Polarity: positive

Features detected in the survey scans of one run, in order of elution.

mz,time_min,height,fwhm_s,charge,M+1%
505.268,14.34,2.1e1,5,-,-
246.892,14.35,1.0e1,7,-,-
100.963,14.35,8.1e0,6,-,-
291.892,14.35,8.1e0,6,-,-
224.992,14.35,7.1e0,3,-,-
182.186,14.35,6.1e0,5,-,-
377.343,14.35,4.6e0,9,-,-
141.990,14.36,4.0e1,11,-,-
142.997,14.36,2.1e1,8,-,-
101.014,14.36,1.1e1,14,-,-
304.978,14.36,5.1e0,6,-,-
158.975,14.37,7.1e0,5,-,-
442.472,14.37,4.3e0,6,-,-
125.967,14.38,9.1e0,4,-,-
223.992,14.38,3.0e1,5,-,-
241.895,14.39,1.8e1,6,-,-
154.975,14.39,1.2e1,4,-,-
338.336,14.39,1.2e1,6,-,-
290.608,14.40,7.2e0,4,-,-
664.649,14.40,6.7e0,4,-,-
541.214,14.41,1.9e1,10,-,-
178.999,14.41,1.1e1,8,-,-
110.022,14.42,2.0e1,16,-,-
102.131,14.42,1.1e1,4,-,-
468.468,14.42,9.1e0,4,-,-
149.032,14.42,8.1e0,5,-,-
678.732,14.42,4.1e0,3,-,-
313.287,14.43,3.5e1,2,-,-
256.926,14.43,1.2e1,4,-,-
449.272,14.43,9.1e0,5,-,-
101.076,14.43,2.5e1,48,-,-
311.264,14.43,2.4e1,14,-,-
270.102,14.44,2.3e1,18,-,-
518.460,14.45,9.2e0,6,-,-
223.999,14.46,3.2e1,7,-,-
313.922,14.46,9.1e0,6,-,-
241.892,14.47,2.1e1,3,-,-
161.980,14.47,8.1e0,4,-,-
291.623,14.47,6.1e0,5,-,-
147.958,14.48,5.1e0,5,-,-
313.282,14.49,4.1e1,3,-,-
102.128,14.49,1.4e1,6,-,-
534.517,14.49,9.1e0,5,-,-
522.522,14.49,8.6e0,4,-,-
101.967,14.49,7.1e0,5,-,-
157.001,14.49,1.1e1,6,-,-
606.599,14.49,8.1e0,7,-,-
149.028,14.50,6.1e0,3,-,-
624.647,14.50,4.1e0,4,-,-
536.526,14.51,1.0e1,5,-,-
495.477,14.51,5.1e0,4,-,-
466.440,14.52,1.3e1,4,-,-
532.481,14.52,1.0e1,4,-,-
286.917,14.53,1.6e1,4,-,-
113.970,14.53,1.4e1,6,-,-
539.203,14.54,2.7e1,12,-,-
141.963,14.54,2.4e1,4,-,-
580.226,14.54,5.1e0,4,-,-
448.269,14.55,2.0e1,9,-,-
468.463,14.55,1.1e1,5,-,-
534.522,14.55,8.1e0,4,-,-
520.492,14.55,8.1e0,4,-,-
422.385,14.55,7.1e0,3,-,-
102.508,14.55,6.1e0,5,-,-
141.992,14.56,3.3e1,6,-,-
284.923,14.56,2.5e1,7,-,-
101.012,14.56,1.1e1,4,-,-
633.623,14.56,6.1e0,6,-,-
558.507,14.56,6.1e0,5,-,-
484.500,14.56,6.1e0,2,-,-
183.970,14.57,1.0e1,4,-,-
154.972,14.57,9.1e0,6,-,-
270.595,14.57,5.1e0,5,-,-
223.999,14.58,3.4e1,4,-,-
634.637,14.58,1.0e1,4,-,-
578.583,14.58,8.1e0,3,-,-
313.282,14.60,4.1e1,4,-,-
111.969,14.60,5.1e0,4,-,-
311.270,14.60,2.8e1,8,-,-
564.561,14.60,1.1e1,3,-,-
186.990,14.61,3.0e1,4,-,-
100.959,14.61,8.1e0,5,-,-
660.632,14.62,4.1e0,5,-,-
466.436,14.63,2.2e1,4,-,-
290.618,14.63,9.1e0,4,-,-
504.462,14.63,8.2e0,3,-,-
271.101,14.63,8.1e0,4,-,-
641.154,14.63,5.1e0,5,-,-
498.524,14.64,6.1e0,4,-,-
658.493,14.64,6.1e0,4,-,-
158.981,14.65,6.1e0,6,-,-
620.618,14.65,1.6e1,8,-,-
241.889,14.66,1.5e1,2,-,-
492.455,14.66,1.3e1,7,-,-
639.141,14.66,1.2e1,7,-,-
388.153,14.66,7.1e0,3,-,-
591.579,14.66,7.1e0,4,-,-
284.918,14.67,2.4e1,7,-,-
270.104,14.67,2.2e1,11,-,-
144.990,14.67,1.6e1,8,-,-
448.271,14.67,1.6e1,9,-,-
113.969,14.67,1.2e1,11,-,-
145.960,14.68,2.9e1,4,-,-
102.131,14.68,1.7e1,6,-,-
659.306,14.68,1.5e1,3,-,-
140.962,14.68,8.3e0,5,-,-
782.272,14.68,6.1e0,3,-,-
562.538,14.69,1.2e1,6,-,-
536.530,14.70,1.2e1,5,-,-
561.507,14.70,7.1e0,6,-,-
391.297,14.70,5.1e0,3,-,-
302.985,14.71,8.1e0,3,-,-
115.966,14.71,1.7e1,3,-,-
100.014,14.71,1.7e1,5,-,-
102.095,14.71,8.1e0,7,-,-
311.272,14.72,2.7e1,5,-,-
532.499,14.72,1.1e1,2,-,-
224.993,14.72,6.1e0,6,-,-
577.545,14.72,5.1e0,3,-,-
101.074,14.73,3.1e1,5,-,-
541.221,14.73,1.6e1,3,-,-
114.018,14.73,9.7e0,9,-,-
137.963,14.73,9.1e0,4,-,-
183.965,14.73,7.1e0,6,-,-
635.633,14.73,6.8e0,3,-,-
111.757,14.73,4.1e0,4,-,-
661.667,14.73,4.1e0,3,-,-
186.988,14.74,3.4e1,5,-,-
508.507,14.75,1.6e1,6,-,-
338.346,14.76,1.6e1,6,-,-
606.623,14.76,1.5e1,4,-,-
492.463,14.76,1.2e1,5,-,-
101.969,14.76,1.1e1,9,-,-
534.516,14.76,1.6e1,4,-,-
157.000,14.76,1.3e1,6,-,-
507.473,14.76,8.1e0,3,-,-
541.195,14.77,1.6e1,5,-,-
522.515,14.77,1.5e1,8,-,-
149.032,14.77,1.3e1,4,-,-
480.479,14.78,1.7e1,7,-,-
622.640,14.78,1.4e1,4,-,-
117.963,14.78,1.3e1,5,-,-
313.915,14.78,1.1e1,3,-,-
273.175,14.78,9.8e0,4,-,-
183.971,14.78,9.1e0,4,-,-
521.506,14.78,8.1e0,5,-,-
580.591,14.79,1.9e1,5,-,-
648.670,14.79,1.1e1,4,-,-
125.972,14.79,9.7e0,9,-,-
467.282,14.79,9.4e0,4,-,-
131.534,14.79,6.1e0,6,-,-
102.514,14.79,5.5e0,7,-,-
145.959,14.80,3.2e1,5,-,-
566.564,14.80,1.9e1,5,-,-
619.435,14.80,6.1e0,5,-,-
562.541,14.81,1.5e1,6,-,-
700.681,14.81,7.1e0,5,-,-
608.628,14.82,2.1e1,5,-,-
539.208,14.82,2.0e1,3,-,-
526.539,14.82,1.3e1,8,-,-
114.020,14.82,1.1e1,5,-,-
112.485,14.82,6.0e0,3,-,-
284.920,14.82,3.4e1,6,-,-
512.513,14.82,1.4e1,6,-,-
481.474,14.82,1.0e1,6,-,-
186.985,14.83,3.2e1,5,-,-
138.979,14.83,2.0e1,5,-,-
244.895,14.83,1.8e1,6,-,-
624.645,14.83,1.5e1,8,-,-
270.110,14.83,1.5e1,3,-,-
518.474,14.83,1.3e1,5,-,-
101.508,14.83,1.2e1,4,-,-
102.136,14.83,1.0e1,4,-,-
579.556,14.83,8.1e0,4,-,-
165.996,14.84,2.0e1,6,-,-
524.513,14.84,1.5e1,4,-,-
611.648,14.85,6.1e0,5,-,-
109.523,14.85,5.1e0,4,-,-
587.579,14.85,4.1e0,4,-,-
223.997,14.86,3.5e1,12,-,-
606.614,14.86,1.8e1,4,-,-
592.582,14.87,1.8e1,4,-,-
630.600,14.87,1.2e1,3,-,-
466.274,14.87,8.1e0,6,-,-
583.635,14.87,5.1e0,3,-,-
534.514,14.87,2.1e1,4,-,-
582.603,14.87,1.7e1,7,-,-
258.927,14.87,1.1e1,3,-,-
507.259,14.87,9.7e0,3,-,-
516.460,14.87,9.1e0,3,-,-
166.001,14.88,1.6e1,5,-,-
112.115,14.88,7.5e0,2,-,-
170.104,14.88,4.1e0,4,-,-
524.537,14.89,2.4e1,3,-,-
602.586,14.89,1.3e1,5,-,-
246.895,14.89,1.2e1,5,-,-
273.179,14.89,5.1e0,6,-,-
186.990,14.90,4.4e1,8,-,-
532.485,14.90,1.5e1,4,-,-
286.920,14.91,2.1e1,5,-,-
